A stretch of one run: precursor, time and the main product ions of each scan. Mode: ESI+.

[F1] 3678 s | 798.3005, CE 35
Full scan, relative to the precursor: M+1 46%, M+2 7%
(435.1210 4.0), (491.3214 7.1), (504.2285 3.2), (505.3156 3.0), (506.3149 2.4), (548.3871 3.0), (565.6058 2.8), (566.4284 3.0), (575.4863 2.7), (576.2689 9.6), (577.3520 5.6), (592.4464 7.2), (593.3370 8.4), (594.3696 25.8), (633.4443 2.0), (649.3969 3.3), (650.5237 11.3), (651.3571 31.3), (667.2614 4.6), (668.3952 36.8), (669.4202 100.0), (722.1876 3.3), (723.3889 13.3), (779.6058 11.2), (780.4390 16.5)

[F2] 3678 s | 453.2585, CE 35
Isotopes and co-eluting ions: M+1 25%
(275.2113 2.5), (403.4166 2.3), (404.2782 24.9), (405.2954 7.2), (435.2964 100.0), (436.2935 44.2), (437.1870 2.7)

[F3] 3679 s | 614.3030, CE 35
(251.2674 2.5), (257.0549 2.5), (392.1652 2.5), (399.4157 6.6), (406.3322 2.7), (409.9325 2.9), (417.0967 2.9), (419.0121 2.9), (428.9524 2.9), (435.3843 31.7), (453.1779 6.3), (454.3105 14.1), (466.8355 13.0), (467.4584 56.4), (468.4075 4.4), (485.1490 39.9), (489.2492 3.3), (506.3925 2.9), (519.8386 9.2), (521.2208 2.7), (532.3699 3.5), (539.3317 26.1), (540.6725 13.0), (541.4587 3.3), (550.1293 3.2), (556.3972 45.2), (564.2458 52.9), (567.5927 3.4), (570.3392 5.4), (576.4813 2.5), (578.2471 19.3), (581.4562 22.1), (582.3665 35.2), (595.5867 42.8), (596.3698 100.0), (597.3471 14.8)

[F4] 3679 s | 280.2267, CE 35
(83.9155 56.2), (95.0536 7.9), (97.0781 4.0), (100.0027 2.1), (109.0842 8.6), (123.0629 9.0), (126.0112 2.5), (179.1229 17.5), (197.1503 100.0), (220.1796 3.1), (234.1913 2.1), (236.0402 2.1), (252.2481 3.0), (262.1738 39.2), (263.2213 4.2), (265.1000 3.4)

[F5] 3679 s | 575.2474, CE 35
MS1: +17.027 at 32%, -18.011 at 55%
(205.1556 7.9), (243.0451 8.3), (252.1159 11.2), (291.1725 9.4), (307.3223 12.2), (308.0943 8.1), (328.2067 23.0), (349.1889 6.9), (356.3900 29.5), (370.3999 22.4), (375.2050 7.8), (387.4379 11.3), (389.3685 10.4), (400.4025 63.5), (401.3073 40.2), (411.3137 10.3), (419.8024 14.6), (427.3534 7.4), (446.3561 33.2), (448.3670 14.7), (482.7082 12.1), (500.9724 30.3), (513.4981 8.8), (529.5477 10.8), (531.3327 58.1), (539.3392 20.5), (542.2952 6.8), (544.4057 27.9), (547.4478 11.0), (549.2330 14.8), (554.7038 15.9), (556.4175 55.4), (557.3649 100.0), (558.5148 18.7), (566.0307 42.9), (567.5006 10.6)

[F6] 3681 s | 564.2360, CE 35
(234.1247 11.7), (241.1218 8.2), (255.1122 3.2), (257.2357 11.7), (267.1107 4.0), (275.2998 2.1), (276.2943 3.3), (289.1575 4.3), (309.2391 2.3), (330.2474 3.2), (332.2435 2.9), (358.4083 3.1), (360.0356 3.3), (384.2758 5.2), (385.3131 4.0), (386.3514 9.2), (396.3061 2.6), (417.2187 26.5), (418.2665 3.4), (435.2465 93.5), (461.1820 3.9), (471.2162 4.2), (489.2186 46.2), (518.2264 5.1), (520.2774 2.7), (546.2399 100.0), (547.2790 9.3)

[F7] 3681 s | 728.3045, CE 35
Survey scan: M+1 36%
(238.1162 13.1), (255.9073 5.6), (274.1702 25.3), (316.2350 4.5), (352.0574 2.4), (401.4722 4.4), (418.2524 4.0), (419.2208 16.3), (437.0265 15.5), (578.5328 3.3), (579.3532 2.2), (580.4468 25.9), (581.4882 12.7), (598.2795 23.0), (599.4354 6.5), (626.5378 2.6), (631.5784 2.2), (644.2878 27.8), (655.9375 2.9), (674.3135 19.6), (692.3585 25.3), (696.3675 3.0), (698.2300 4.5), (709.7794 27.7), (710.4349 100.0), (718.6902 2.4)

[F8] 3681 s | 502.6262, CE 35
(233.0404 21.5), (263.0544 14.3), (272.1428 18.2), (296.9117 14.3), (308.1166 18.3), (355.1239 13.5), (356.1628 29.1), (358.7897 17.4), (373.2029 28.3), (378.1283 29.7), (380.1782 22.7), (381.2046 17.1), (397.3731 13.9), (416.1724 22.1), (424.4015 17.5), (428.7594 45.3), (429.8431 33.3), (437.7248 17.5), (438.9108 16.7), (446.0876 26.9), (456.2835 20.9), (458.4334 17.0), (459.2578 33.5), (459.8781 17.2), (460.8446 15.9), (464.8745 26.0), (466.0153 54.8), (467.1216 23.4), (470.0397 21.3), (471.2049 49.7), (474.4739 13.7), (475.3949 18.1), (484.2171 100.0), (485.2310 71.8), (486.4022 51.5), (494.0018 20.4)

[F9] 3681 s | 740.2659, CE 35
(300.2242 2.8), (301.3273 2.8), (308.0649 3.5), (318.0654 9.9), (319.2352 2.3), (412.4370 2.4), (415.1506 4.7), (433.2190 10.3), (435.3703 8.1), (437.3151 2.4), (458.9271 3.7), (465.1743 3.7), (490.0782 4.3), (508.2563 3.3), (553.2593 2.5), (564.3146 4.3), (570.0443 5.3), (575.1870 12.0), (575.8503 2.5), (592.3433 8.3), (593.4223 55.7), (610.4704 34.9), (611.3674 100.0), (647.2790 5.1), (664.1277 5.7), (665.3870 42.2), (675.8849 3.2), (695.2970 5.8), (696.4065 9.2), (703.9084 3.4), (709.4348 2.3), (720.8245 4.7), (721.5095 12.6), (722.3447 48.5), (723.2381 4.5), (726.4764 3.0)

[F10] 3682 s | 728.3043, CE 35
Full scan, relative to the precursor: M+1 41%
(238.1116 12.2), (255.8749 5.0), (273.3324 4.1), (274.1118 29.1), (382.2702 2.1), (400.2080 2.3), (401.3016 4.9), (418.1729 4.1), (419.2648 13.2), (437.0348 9.4), (563.2885 2.1), (579.7344 5.4), (580.4180 18.0), (581.4693 10.9), (596.6175 2.6), (597.2946 5.0), (598.3039 18.9), (599.3118 8.9), (644.3493 36.5), (674.3375 21.8), (691.7977 4.3), (692.4466 21.0), (696.4920 2.1), (709.6399 15.2), (710.4223 100.0)

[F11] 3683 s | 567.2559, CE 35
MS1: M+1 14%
(162.0037 2.1), (179.1290 5.5), (215.0152 2.4), (233.0386 2.8), (241.1918 2.5), (259.1889 3.0), (273.0756 11.6), (274.2094 6.2), (275.2166 8.2), (292.1569 2.0), (293.1843 7.6), (294.2048 3.4), (299.3729 2.3), (308.0861 2.1), (316.1285 12.1), (317.2384 3.2), (370.3389 2.6), (373.3087 2.1), (388.2974 4.9), (401.3005 17.9), (402.2814 8.3), (404.2889 12.0), (405.4152 2.9), (419.2936 71.3), (420.3314 24.9), (437.2242 69.5), (438.3517 22.5), (473.2612 11.2), (474.3058 5.5), (491.3610 20.4), (492.3411 10.4), (530.3658 4.0), (531.4423 2.4), (548.3099 100.0), (549.2773 48.8), (550.5245 2.1)

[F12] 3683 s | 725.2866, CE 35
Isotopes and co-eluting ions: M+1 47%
(417.2127 2.7), (578.3485 100.0), (579.4397 4.3), (595.5034 10.9), (596.3585 81.9), (706.4941 3.3), (707.4197 5.5)

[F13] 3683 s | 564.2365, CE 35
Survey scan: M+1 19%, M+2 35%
(234.1628 14.2), (241.0958 7.0), (257.1846 14.0), (267.0936 4.8), (274.2216 2.7), (275.1749 2.3), (276.1230 2.1), (289.2429 3.3), (291.1854 2.1), (330.2781 2.1), (331.8650 3.4), (358.1728 3.5), (384.1563 4.8), (385.2348 5.9), (386.2485 16.3), (394.1640 2.3), (396.2250 2.3), (417.2358 28.4), (418.4014 3.6), (435.2429 100.0), (443.2953 2.3), (445.1851 2.8), (461.2357 4.6), (471.3381 2.4), (488.6901 10.0), (489.3900 44.9), (490.4667 2.0), (503.5505 2.8), (517.5799 2.1), (518.3757 2.6), (528.2974 2.2), (536.2360 2.7), (545.4966 12.7), (546.3343 78.3), (547.4238 7.5), (554.5385 2.1)

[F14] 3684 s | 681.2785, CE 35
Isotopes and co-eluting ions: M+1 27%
(233.1735 3.9), (274.1449 5.1), (292.2076 3.5), (298.0580 3.1), (301.1560 6.1), (330.1915 4.5), (331.1763 3.4), (346.2746 3.8), (348.1481 8.3), (353.3063 2.5), (354.1700 4.1), (364.3349 3.9), (371.2923 4.8), (372.2674 4.2), (373.3418 2.9), (389.2463 38.2), (390.2238 5.8), (401.3677 3.6), (408.3997 3.6), (423.2642 3.1), (473.4119 8.1), (491.4058 2.3), (519.2780 4.8), (542.3544 3.2), (548.2029 3.1), (549.2849 4.4), (551.5037 2.9), (560.3713 2.9), (571.4269 3.6), (579.0958 2.7), (588.4069 2.3), (605.1559 2.3), (616.8873 3.6), (619.5079 9.6), (645.4306 7.3), (663.4153 100.0)

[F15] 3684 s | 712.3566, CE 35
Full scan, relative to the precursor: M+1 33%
(208.2245 16.9), (271.0214 24.9), (359.1747 14.6), (373.2282 63.2), (404.2121 15.1), (421.4443 11.4), (429.8144 9.9), (433.1743 19.4), (449.3027 44.5), (514.5593 15.2), (520.8112 13.7), (532.6461 10.8), (533.6885 9.2), (548.4833 39.7), (551.2589 28.3), (564.4100 83.2), (565.2953 30.9), (567.1533 11.0), (582.2856 14.9), (583.3180 20.3), (608.6789 9.6), (610.6525 17.1), (611.3912 20.2), (618.5685 14.0), (625.4224 13.4), (636.5072 28.7), (638.7931 19.1), (648.3506 9.7), (651.5367 17.1), (668.4236 14.1), (675.2608 11.4), (679.4645 21.4), (690.4018 9.7), (693.4747 59.4), (694.3874 100.0), (696.7241 14.3)

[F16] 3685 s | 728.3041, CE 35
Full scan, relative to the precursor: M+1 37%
(238.1149 8.4), (256.1318 5.2), (273.2228 3.4), (274.0814 28.3), (275.1364 3.4), (401.3514 4.5), (418.2242 2.4), (419.2154 10.9), (420.2278 2.5), (437.0104 10.1), (581.4647 3.5), (599.4896 4.0), (644.2917 21.1), (645.3288 7.4), (674.3140 10.7), (675.4007 3.3), (692.2712 17.3), (693.4093 4.3), (696.3953 3.1), (710.2599 100.0), (711.3569 27.9)

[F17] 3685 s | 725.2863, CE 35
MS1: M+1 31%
(578.3315 100.0), (579.3262 4.5), (596.2877 94.6), (706.2643 2.1), (707.4565 9.3)

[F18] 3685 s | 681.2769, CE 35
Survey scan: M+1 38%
(227.1135 3.4), (274.2159 7.8), (292.1537 2.6), (298.1042 5.1), (301.1407 11.2), (314.1766 4.6), (330.2236 5.6), (331.2174 2.6), (343.2644 2.5), (346.2939 3.8), (348.1980 8.7), (354.4266 3.0), (364.1216 2.1), (371.1306 6.7), (372.2841 6.5), (373.3751 6.7), (389.2143 36.4), (390.2857 4.2), (401.2912 6.9), (408.3516 3.8), (423.2201 3.8), (473.2557 5.8), (519.3919 4.5), (548.2488 2.2), (549.2656 3.1), (551.2974 3.9), (560.3486 4.5), (571.2338 4.3), (578.2751 2.4), (588.3183 5.6), (589.2780 2.1), (619.4276 10.3), (635.3673 2.8), (645.3751 9.2), (662.0168 2.0), (663.2861 100.0)

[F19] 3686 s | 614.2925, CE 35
(257.1788 7.2), (275.2315 5.3), (307.0598 5.2), (360.2350 2.7), (403.9034 4.7), (435.3170 39.5), (449.4061 6.8), (453.4050 8.9), (454.2258 3.7), (466.4441 5.5), (467.4301 49.5), (468.5546 5.2), (477.8317 3.1), (485.2591 78.1), (496.8823 2.9), (521.4973 4.1), (533.1736 2.6), (539.1989 27.1), (546.4399 3.5), (549.1817 3.1), (552.7497 3.9), (556.2398 10.9), (563.8583 8.0), (564.4999 35.1), (570.2550 3.1), (572.4931 3.2), (578.2469 6.8), (579.2336 4.4), (581.2449 10.9), (582.4084 22.0), (584.3181 2.5), (595.5504 29.1), (596.4198 100.0), (597.5464 8.5), (600.4633 4.1), (604.8441 5.5)

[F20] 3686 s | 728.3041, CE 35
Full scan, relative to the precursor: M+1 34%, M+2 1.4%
(238.0560 8.7), (256.1069 5.4), (274.0182 28.4), (275.1660 4.0), (401.2083 4.8), (418.1666 3.0), (419.2438 12.0), (436.5172 3.0), (437.1751 6.1), (581.4652 3.1), (599.5291 2.8), (626.4234 2.0), (644.3043 21.5), (645.3333 3.8), (674.2916 10.4), (675.3391 2.1), (692.2310 17.5), (693.3513 3.3), (696.4453 2.5), (710.2592 100.0), (711.3293 22.5)

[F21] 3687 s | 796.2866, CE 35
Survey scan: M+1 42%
(291.2494 2.7), (301.9224 2.0), (375.2592 6.4), (417.3506 4.4), (431.1745 2.6), (451.2652 5.0), (469.3816 2.5), (499.3899 3.1), (504.2404 16.0), (505.3034 3.6), (523.2737 6.9), (546.2721 6.6), (564.2939 9.7), (574.3139 23.6), (575.3345 4.7), (592.2672 51.3), (631.2398 2.1), (649.3139 62.7), (649.9670 4.1), (666.8510 14.7), (667.4522 100.0), (703.3812 2.8), (721.3391 12.4), (777.7449 3.6), (778.4469 18.4)

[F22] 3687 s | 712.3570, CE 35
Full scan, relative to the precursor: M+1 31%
(271.1721 34.9), (272.1160 18.7), (320.1412 7.6), (335.9966 11.7), (373.0916 39.9), (389.9323 8.6), (497.2267 10.0), (532.5865 12.3), (535.3698 7.0), (536.4122 10.5), (540.3727 6.9), (547.4816 6.7), (551.6099 7.9), (556.9650 9.9), (564.5182 29.2), (571.8531 10.0), (583.2437 27.5), (595.6345 6.7), (632.4164 11.6), (637.3324 16.6), (638.4608 18.3), (642.5610 21.0), (646.3764 11.2), (668.5142 7.8), (670.5737 8.3), (672.0361 13.6), (675.6045 9.8), (676.3630 11.9), (679.2794 8.4), (680.2386 43.1), (680.8694 10.4), (689.3929 15.6), (693.3006 44.7), (694.4212 100.0), (695.5623 13.8), (696.6911 10.7)

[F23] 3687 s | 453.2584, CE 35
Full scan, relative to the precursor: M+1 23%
(405.2840 18.0), (406.2469 5.3), (436.3065 100.0), (437.2739 33.2), (438.1385 2.1)

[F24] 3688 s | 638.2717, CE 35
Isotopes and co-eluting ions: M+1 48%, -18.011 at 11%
(215.9054 5.3), (217.0785 12.9), (233.0618 5.7), (234.1363 3.0), (241.2059 3.4), (251.0190 9.8), (273.1147 4.5), (275.2652 4.0), (287.1292 4.8), (316.2443 8.7), (318.2895 3.0), (346.1714 6.7), (404.2706 16.1), (427.2151 2.0), (445.3201 2.3), (473.3216 60.3), (491.3359 50.3), (509.2029 2.4), (574.3937 4.1), (576.2870 3.3), (602.3753 3.6), (620.3351 100.0)

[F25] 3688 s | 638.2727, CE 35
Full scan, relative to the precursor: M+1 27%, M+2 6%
(216.1216 6.4), (217.0731 17.0), (233.1245 5.4), (234.1144 3.0), (241.1357 2.5), (251.1726 12.2), (273.1998 4.6), (275.1860 3.4), (287.1906 5.4), (292.1421 2.1), (316.2528 11.4), (318.3159 2.9), (346.2115 8.3), (386.3649 2.2), (404.3275 18.5), (427.2677 2.7), (445.3815 3.5), (473.2991 71.5), (490.7991 5.3), (491.4037 47.7), (574.4244 3.2), (576.3586 5.1), (592.3912 2.4), (602.4163 6.0), (620.3292 100.0)

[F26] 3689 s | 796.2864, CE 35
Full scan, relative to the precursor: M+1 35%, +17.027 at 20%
(291.2881 3.1), (323.2331 2.8), (375.2363 3.7), (417.3439 2.9), (451.3999 4.2), (504.1938 13.6), (505.2697 2.0), (523.4048 4.5), (546.3222 4.3), (547.3885 2.1), (563.2729 2.1), (564.3651 7.7), (574.2590 18.7), (575.4040 6.4), (592.2276 47.2), (621.4285 2.5), (649.2810 56.9), (650.3235 2.2), (667.3018 100.0), (721.3493 12.7), (778.4164 17.3)

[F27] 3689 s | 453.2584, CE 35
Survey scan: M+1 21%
(404.2592 3.0), (405.3182 18.2), (406.3391 7.5), (436.2952 100.0), (437.2768 42.7), (438.1979 2.8)

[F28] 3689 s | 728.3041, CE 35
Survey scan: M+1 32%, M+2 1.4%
(238.0986 6.2), (239.1445 2.9), (256.0463 5.1), (257.1125 2.3), (274.1484 24.4), (275.1957 9.5), (401.4501 2.1), (402.3713 2.8), (419.2435 4.7), (420.3179 9.8), (421.3665 3.9), (437.1252 5.8), (438.1481 5.3), (582.5125 2.2), (644.4961 2.6), (645.3889 22.6), (646.3913 6.1), (675.2233 7.3), (676.3379 5.2), (693.3596 15.4), (694.4142 8.0), (711.3079 100.0), (712.2927 49.2)

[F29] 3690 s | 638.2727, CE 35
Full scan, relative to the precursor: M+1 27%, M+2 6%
(199.0504 2.5), (216.1132 4.7), (217.0739 16.4), (233.0934 5.1), (234.1270 3.2), (241.2328 2.0), (251.1243 12.1), (273.2094 4.6), (275.2686 3.2), (287.1170 5.0), (292.1456 2.1), (316.1926 9.3), (344.2339 2.6), (346.1371 6.0), (404.2404 14.5), (405.3884 3.5), (427.3789 2.1), (445.4049 2.3), (473.3098 66.4), (474.3275 14.2), (491.3075 48.0), (492.3751 11.6), (509.0991 3.6), (576.5237 4.9), (577.5090 2.0), (602.4060 4.0), (620.3705 100.0), (621.3327 31.5)

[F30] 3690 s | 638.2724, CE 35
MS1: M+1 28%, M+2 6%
(199.1544 2.2), (216.0220 5.3), (217.0316 18.6), (233.0350 4.5), (234.0860 3.1), (241.2530 2.2), (251.1646 11.8), (273.1919 5.9), (275.2038 4.1), (287.1779 5.2), (316.3000 9.4), (317.2420 2.9), (318.1871 2.6), (346.2441 10.0), (386.3173 2.1), (404.2761 15.4), (405.3724 3.4), (445.3806 2.9), (473.3121 65.9), (474.3097 14.3), (491.3030 47.3), (492.3991 12.7), (509.2430 3.8), (574.3329 2.2), (576.4053 4.6), (602.5121 4.7), (620.3668 100.0), (621.4097 25.8)

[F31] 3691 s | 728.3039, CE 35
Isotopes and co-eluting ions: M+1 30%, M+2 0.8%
(238.0878 6.6), (239.1455 2.7), (256.1000 4.6), (273.2473 2.0), (274.1113 20.8), (275.1697 9.3), (276.1063 2.2), (402.3351 4.3), (419.2975 5.3), (420.2535 7.6), (421.3533 2.5), (437.0621 4.4), (438.0602 5.4), (645.2896 21.5), (646.3396 5.2), (675.3521 9.9), (676.3942 4.5), (692.7186 2.1), (693.3927 13.4), (694.3759 6.0), (711.3153 100.0), (712.4064 31.3)

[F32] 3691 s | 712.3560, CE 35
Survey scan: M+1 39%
(262.2549 10.1), (273.1736 10.5), (280.2491 10.2), (350.9881 41.7), (386.3005 8.6), (433.3834 16.2), (434.0729 17.9), (451.4439 10.4), (458.2709 11.1), (516.3124 21.3), (519.4997 8.1), (520.2515 14.4), (525.4592 8.1), (537.1362 31.4), (547.2740 11.1), (552.2971 50.4), (565.6606 15.5), (566.3279 11.0), (567.4902 26.6), (583.4316 43.6), (584.4692 66.5), (601.4180 8.8), (639.4897 16.0), (651.4846 14.7), (667.8363 12.6), (676.7565 10.4), (680.0693 12.8), (681.1022 22.6), (682.0206 13.3), (685.6556 15.4), (686.5299 19.8), (692.2670 8.4), (694.4317 81.5), (695.2036 100.0), (697.4902 18.2), (704.9362 26.4)

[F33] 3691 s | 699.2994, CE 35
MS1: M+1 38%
(280.3474 4.6), (286.9474 6.8), (295.3597 5.5), (362.1611 5.0), (379.0111 5.6), (391.2946 9.5), (466.3275 3.8), (495.3747 15.3), (513.3438 100.0), (515.2080 6.9), (536.3831 9.7), (543.5255 5.8), (544.5010 17.8), (551.4487 12.0), (552.3994 3.8), (554.6431 5.0), (564.3148 11.1), (565.2770 9.5), (569.5963 15.6), (570.4390 5.5), (581.3516 7.9), (588.6098 7.9), (613.3508 4.8), (624.6556 7.0), (639.1801 8.8), (642.7790 7.4), (644.7563 4.5), (650.0076 5.3), (654.1675 10.5), (655.1340 4.7), (666.1968 8.3), (667.7011 13.7), (669.2617 5.5), (680.6351 27.8), (681.4240 30.5), (682.7177 15.5)

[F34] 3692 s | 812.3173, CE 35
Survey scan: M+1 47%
(286.8716 2.4), (316.1564 5.2), (322.2241 3.3), (333.2625 2.2), (344.2812 7.0), (350.0999 4.2), (373.3060 3.4), (379.2823 3.5), (391.1307 18.6), (404.4260 7.0), (425.2590 4.8), (427.2600 4.1), (428.4211 2.3), (445.3784 10.8), (455.2188 2.9), (473.3210 10.4), (479.2756 2.4), (491.2806 5.8), (520.2205 15.8), (544.0981 4.8), (562.4733 3.7), (572.0988 6.6), (590.4040 3.8), (647.3642 60.7), (665.3595 65.6), (683.3123 19.9), (732.5112 2.7), (737.5032 5.1), (748.5192 2.3), (750.3738 12.2), (752.9409 3.3), (776.5562 6.4), (794.3253 100.0), (794.9490 2.3)

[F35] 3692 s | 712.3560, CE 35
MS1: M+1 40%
(209.2589 19.0), (222.8905 31.4), (231.0633 20.0), (232.9908 22.9), (408.2493 17.5), (425.2660 18.3), (437.4320 35.7), (452.2784 23.0), (457.3688 25.4), (471.1487 22.0), (482.1321 21.1), (499.8891 49.7), (534.3085 34.8), (541.2855 19.3), (551.4592 28.1), (552.6481 29.4), (553.5533 20.8), (565.1955 49.0), (566.3654 66.6), (574.7687 19.1), (583.3374 25.9), (584.3209 100.0), (598.8293 18.7), (619.1611 40.5), (632.0344 37.0), (647.5178 30.6), (648.3649 27.8), (668.1286 32.6), (669.9932 53.3), (677.3359 43.6), (680.3538 36.3), (694.7437 61.0), (695.5106 76.9), (697.1362 47.0), (699.7384 23.9), (704.1752 19.6)

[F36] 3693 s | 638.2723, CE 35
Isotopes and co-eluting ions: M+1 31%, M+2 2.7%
(216.0796 3.2), (217.0635 16.1), (218.0966 5.4), (233.1155 3.4), (234.0808 3.0), (251.0741 9.0), (252.0635 3.8), (273.1780 2.6), (274.1458 3.5), (275.2156 2.8), (276.2090 2.4), (287.1952 2.7), (316.2555 4.7), (317.2811 7.5), (318.2908 2.6), (346.1523 6.7), (347.2379 3.2), (404.3598 5.9), (405.3160 11.0), (406.2393 2.5), (446.3408 2.2), (473.3102 13.6), (474.3143 49.0), (475.3345 15.0), (491.3717 11.0), (492.3357 38.1), (493.3383 11.3), (510.1890 2.4), (511.1949 2.3), (575.7793 2.3), (577.3987 4.2), (593.3880 2.1), (603.4686 3.8), (621.3535 100.0), (622.3625 26.7)

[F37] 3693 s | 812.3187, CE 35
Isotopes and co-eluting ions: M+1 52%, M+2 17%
(247.1956 2.1), (316.2456 4.4), (322.2272 4.6), (350.0477 5.8), (373.0912 4.6), (391.2250 18.2), (404.3352 3.6), (424.9633 5.9), (427.3058 3.0), (445.1774 6.2), (455.2816 4.3), (472.6902 3.0), (473.3834 6.4), (491.3056 6.1), (520.3657 7.1), (572.2519 2.7), (589.9515 2.5), (602.4767 2.1), (617.3814 2.3), (647.3671 49.4), (650.4399 2.0), (664.7636 3.7), (665.4484 52.5), (682.6806 2.8), (683.4498 19.3), (719.3248 4.6), (732.3791 4.7), (737.3668 4.6), (748.5494 3.0), (750.6217 8.8), (757.6580 2.4), (776.5113 3.7), (794.3123 100.0)

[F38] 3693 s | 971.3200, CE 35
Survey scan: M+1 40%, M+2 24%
(404.3956 9.5), (473.3251 2.3), (481.1671 7.1), (505.2826 2.0), (532.1719 8.4), (533.2899 4.3), (550.1743 53.5), (584.2677 13.3), (608.3461 3.5), (616.3431 8.7), (661.4343 10.4), (679.3754 32.9), (695.2736 2.1), (712.9184 2.1), (755.4429 4.4), (779.6555 2.2), (796.2892 2.3), (806.3079 7.1), (807.5336 2.6), (823.7526 3.5), (824.3583 34.4), (842.2635 37.6), (891.5287 2.2), (908.1873 3.2), (909.3843 5.4), (935.4156 8.7), (953.3814 100.0), (954.0400 2.1)

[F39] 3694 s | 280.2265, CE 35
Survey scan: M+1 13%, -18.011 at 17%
(83.9346 59.4), (95.0846 5.8), (97.1067 3.4), (99.8667 2.5), (109.1106 7.7), (123.1160 6.3), (179.1620 21.5), (197.1030 100.0), (262.1912 34.5), (263.2357 2.2)

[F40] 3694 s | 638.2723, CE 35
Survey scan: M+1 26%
(215.9999 3.0), (217.0425 13.6), (218.0813 5.4), (233.0321 3.9), (234.1266 3.4), (242.2079 2.2), (251.0296 9.0), (252.0852 4.6), (273.1644 2.8), (274.2338 3.3), (275.2856 3.3), (276.2955 2.1), (287.1735 2.9), (288.1094 2.8), (316.2889 5.1), (317.3077 4.9), (318.3366 2.5), (319.2864 2.2), (346.2759 5.0), (347.3149 2.8), (404.3181 6.2), (405.2760 13.9), (406.4097 4.3), (473.3326 11.0), (474.3294 51.4), (475.3038 14.9), (491.3391 9.6), (492.3569 44.7), (493.3886 11.5), (509.5936 2.5), (510.3478 2.6), (577.4487 4.8), (603.4006 4.0), (621.3494 100.0), (622.3852 30.5)

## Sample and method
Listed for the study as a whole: Petroselinum crispum, blank sample
Mass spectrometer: LTQ-FT (Thermo Fisher Scientific)
Sample: cultivar: Paramount; treatment: cultivation shelf grown; tissue: root; organism: Petroselinum crispum
Dataset: LC-MS analysis of parsley
Accession: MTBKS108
